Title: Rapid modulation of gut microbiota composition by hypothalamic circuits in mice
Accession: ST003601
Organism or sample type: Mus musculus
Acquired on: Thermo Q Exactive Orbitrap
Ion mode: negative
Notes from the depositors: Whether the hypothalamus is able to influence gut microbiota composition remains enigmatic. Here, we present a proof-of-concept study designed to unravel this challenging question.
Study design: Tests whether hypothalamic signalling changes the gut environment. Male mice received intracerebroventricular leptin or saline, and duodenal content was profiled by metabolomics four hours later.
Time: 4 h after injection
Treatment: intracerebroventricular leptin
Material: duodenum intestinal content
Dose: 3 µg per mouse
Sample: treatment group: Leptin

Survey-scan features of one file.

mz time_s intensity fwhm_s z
389.2547 83 6.6e5 10 -
133.0155 83 5.5e5 13 -
214.1091 83 5.3e5 13 -
144.9246 83 4.3e5 13 -
71.0139 83 2.8e5 16 -
160.8431 83 2.4e5 13 -
349.2022 83 2.2e5 13 -
100.9346 83 1.9e5 16 -
94.0054 83 1.6e5 26 -
369.1919 83 1.2e5 16 -
299.1499 83 9.7e4 26 -
103.0048 83 5.9e4 20 -
144.0678 87 6.5e5 10 -
195.0340 87 5.9e5 13 -
451.2701 87 5.4e5 13 -
188.0936 87 4.2e5 10 -
134.8959 87 2.5e5 39 -
165.0314 87 1.8e5 16 -
191.0105 87 1.2e5 26 -
401.2189 90 7.8e5 23 -
99.0097 90 7.7e5 16 -
204.0671 90 6.8e5 10 -
403.2350 90 6.3e5 13 -
96.9611 90 6.1e5 13 -
216.1246 90 5.1e5 13 -
183.0053 90 4.0e5 13 -
301.1656 90 3.1e5 10 -
391.1788 90 2.8e5 19 -
162.9835 90 2.3e5 29 -
142.0521 90 2.3e5 26 -
127.0162 90 1.2e5 26 -
365.2335 93 7.7e5 10 -
416.2110 93 6.2e5 10 -
407.1843 93 3.2e5 13 -
449.2215 93 2.6e5 10 -
516.2785 93 1.9e5 26 -
395.2078 93 1.7e5 23 -
116.9084 93 1.1e5 39 -
363.0181 96 7.8e5 10 -
353.0338 96 7.7e5 13 -
764.5538 96 4.5e5 10 -
188.9505 96 3.8e5 23 -
340.2244 96 3.3e5 10 -
233.0492 96 2.1e5 19 -
383.2076 96 1.8e5 26 -
399.2031 96 1.3e5 23 -
397.2238 96 1.3e5 29 -
169.0629 96 1.2e5 13 -
391.2700 96 1.1e5 13 -
584.2980 96 9.8e4 19 -
138.8614 96 4.3e4 46 -
263.0407 99 7.0e5 10 -
253.0178 99 5.4e5 16 -
243.9680 99 1.2e5 49 -
261.0073 103 7.2e5 10 -
388.1799 103 5.5e5 13 -
385.1869 103 4.2e5 13 -
311.0229 103 1.8e5 20 -
346.1331 103 1.1e5 23 -
411.2028 103 1.0e5 23 -
358.1698 103 9.8e4 56 -
82.9466 103 7.5e4 46 -
188.0937 106 7.2e5 13 -
344.1825 106 6.8e5 16 -
379.2128 106 6.4e5 13 1
159.0310 106 6.1e5 13 -
377.1971 106 3.0e5 13 1
303.0834 106 1.9e5 23 -
415.1991 106 1.8e5 13 -
84.0096 106 1.7e5 10 -
425.2185 106 1.0e5 19 -
261.1344 106 7.7e4 13 -
358.1330 106 7.4e4 20 -
295.1066 109 8.1e5 16 -
71.0139 109 6.5e5 13 -
260.1500 109 6.3e5 10 -
133.0519 109 2.7e5 19 -
492.2781 109 2.5e5 16 -
275.0233 109 1.3e5 10 -
571.2949 109 6.6e4 20 -
413.1821 113 8.3e5 13 -
277.0592 113 7.6e5 13 -
293.0157 113 7.3e5 13 -
462.2856 113 6.5e5 13 -
247.0281 113 6.2e5 13 -
418.2271 113 4.6e5 16 1
480.2791 113 4.6e5 13 -
152.9875 113 3.6e5 16 -
374.1647 113 3.1e5 19 -
527.2673 113 2.5e5 26 -
639.4138 113 2.4e5 13 -
317.0337 113 2.1e5 16 -
162.8403 113 1.9e5 16 -
160.8431 113 1.9e5 13 -
276.0183 113 1.5e5 23 -
84.9912 113 1.3e5 177 -
400.1795 113 8.8e4 16 -
469.2445 113 7.0e4 13 -
389.0914 116 7.4e5 10 -
416.2114 116 6.7e5 13 1
360.1486 116 6.4e5 20 -
193.0183 116 6.1e5 16 -
151.0445 116 5.1e5 20 -
629.3347 116 4.8e5 13 -
362.1643 116 3.8e5 16 -
543.2621 116 3.6e5 10 -
368.1539 116 3.4e5 16 -
545.2775 116 3.2e5 13 -
231.9320 116 3.1e5 16 -
251.0594 116 2.6e5 33 -
100.0131 116 2.0e5 26 -
637.3972 116 1.8e5 13 -
476.2476 116 1.7e5 16 -
171.0308 116 1.2e5 16 -
541.2468 116 9.8e4 13 -
386.1640 116 9.2e4 33 -
414.1962 116 8.1e4 39 -
180.8799 119 4.8e5 16 -
387.1678 119 7.0e4 49 -
386.1906 119 6.6e4 26 -
367.0870 122 4.0e5 17 -
390.1592 122 1.9e5 16 -
888.6803 122 1.4e5 13 -
427.2564 122 8.0e4 20 -
334.9756 126 7.1e5 13 -
124.9893 126 6.4e5 10 -
235.0649 126 6.3e5 13 -
221.0194 126 5.5e5 10 -
74.0249 126 3.9e5 10 -
478.3171 126 3.4e5 13 -
162.0241 126 3.3e5 13 -
247.0758 126 2.6e5 10 -
101.0255 126 2.5e5 13 -
291.0356 126 2.4e5 13 -
378.1595 126 2.1e5 20 -
383.1713 126 1.9e5 17 -
525.2523 126 1.8e5 13 -
287.0020 126 1.7e5 10 -
300.9522 126 1.6e5 13 -
157.0150 126 1.5e5 23 -
361.1516 126 1.4e5 23 -
302.9494 126 1.2e5 13 -
183.0052 126 1.2e5 26 -
532.2441 129 7.1e5 13 -
442.2303 129 3.4e5 10 -
374.1393 129 1.7e5 10 -
73.9708 129 1.6e5 95 -
377.1972 129 1.5e5 13 -
531.2993 129 1.2e5 43 -
392.2117 129 8.4e4 20 -
402.1960 129 7.6e4 13 -
289.0862 132 7.3e5 10 -
272.1250 132 5.6e5 10 -
464.3014 132 3.7e5 17 -
631.3501 132 3.1e5 23 1
155.8753 132 2.7e5 36 -
308.1019 132 2.5e5 13 -
277.0862 132 2.4e5 10 -
305.0699 132 2.1e5 13 -
136.9716 132 4.6e4 26 -
778.5713 136 8.1e5 13 1
181.0516 136 6.1e5 10 -
349.0025 136 4.6e5 17 -
491.2285 136 4.0e5 17 -
268.9971 136 2.0e5 13 -
318.1021 136 1.7e5 16 -
174.0602 136 1.4e5 17 -
399.1666 136 6.2e4 20 -
843.5187 136 5.9e4 13 -
121.0308 136 5.8e4 39 -
397.2461 136 5.1e4 26 -
188.0031 139 6.7e5 13 -
381.2286 139 6.5e5 16 1
229.1196 139 4.9e5 10 -
356.1540 139 3.6e5 16 1
454.2668 139 3.3e5 13 -
330.1673 139 2.7e5 13 -
442.1908 139 2.5e5 17 -
366.1440 139 2.4e5 10 -
393.1626 139 2.1e5 10 -
427.2341 139 2.1e5 20 -
209.0132 139 2.0e5 13 -
318.1130 139 1.8e5 20 -
515.3047 139 1.5e5 23 -
203.9979 139 1.3e5 13 -
318.1382 139 1.2e5 17 -
328.1879 139 1.1e5 13 -
207.0702 139 1.1e5 13 -
384.1488 139 1.1e5 36 -
389.2550 139 7.1e4 39 -
100.0049 139 5.1e4 82 -
327.2332 139 4.6e4 66 -
276.0724 142 8.2e5 10 -
347.1352 142 7.7e5 13 -
390.1958 142 7.4e5 20 1
161.0660 142 6.5e5 10 -
132.8691 142 4.7e5 56 -
275.0705 142 4.4e5 10 -
503.2132 142 4.3e5 13 -
374.1282 142 3.7e5 13 -
